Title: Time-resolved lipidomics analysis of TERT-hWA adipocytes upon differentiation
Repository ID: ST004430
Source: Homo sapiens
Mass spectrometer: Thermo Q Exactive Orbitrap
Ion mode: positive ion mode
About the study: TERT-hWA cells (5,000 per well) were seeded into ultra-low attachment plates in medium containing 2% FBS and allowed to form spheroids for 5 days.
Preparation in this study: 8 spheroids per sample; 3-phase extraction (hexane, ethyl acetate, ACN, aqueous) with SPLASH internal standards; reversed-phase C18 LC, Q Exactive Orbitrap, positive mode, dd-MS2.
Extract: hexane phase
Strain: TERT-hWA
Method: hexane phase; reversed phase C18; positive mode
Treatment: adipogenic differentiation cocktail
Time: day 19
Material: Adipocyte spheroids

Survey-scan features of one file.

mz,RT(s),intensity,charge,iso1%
490.870,17,1.1e4,-,-
271.116,17,9.7e3,-,-
332.936,17,8.6e3,-,-
318.243,19,1.1e4,-,-
251.001,19,8.3e3,-,-
293.288,22,1.0e4,-,-
587.367,30,1.4e4,-,-
319.285,35,1.2e4,-,-
344.280,38,1.1e4,-,-
336.129,38,9.9e3,-,-
280.838,44,7.9e4,-,-
340.166,46,2.7e5,-,-
340.213,46,2.0e5,-,-
282.172,46,1.8e5,-,-
416.266,46,1.8e5,-,-
379.249,46,1.5e5,-,-
252.181,49,2.7e5,-,-
266.160,49,2.7e5,-,-
416.286,49,2.7e5,-,-
310.205,49,2.2e5,-,-
460.312,49,2.1e5,-,-
474.292,49,1.9e5,-,-
255.243,49,1.9e5,-,-
270.978,49,1.6e5,-,-
399.251,49,1.6e5,-,-
386.275,49,1.5e5,-,-
296.170,49,1.5e5,-,-
257.223,49,1.4e5,-,-
272.945,49,1.2e5,-,-
534.349,49,1.1e5,-,-
383.204,49,9.7e4,-,-
259.152,49,8.5e4,-,-
504.339,49,8.2e4,-,-
400.235,49,6.4e4,-,-
343.295,49,5.9e4,-,-
340.932,49,5.5e4,-,-
306.228,51,2.7e5,-,-
281.171,51,2.6e5,-,-
296.207,51,2.6e5,-,-
348.142,51,2.4e5,-,-
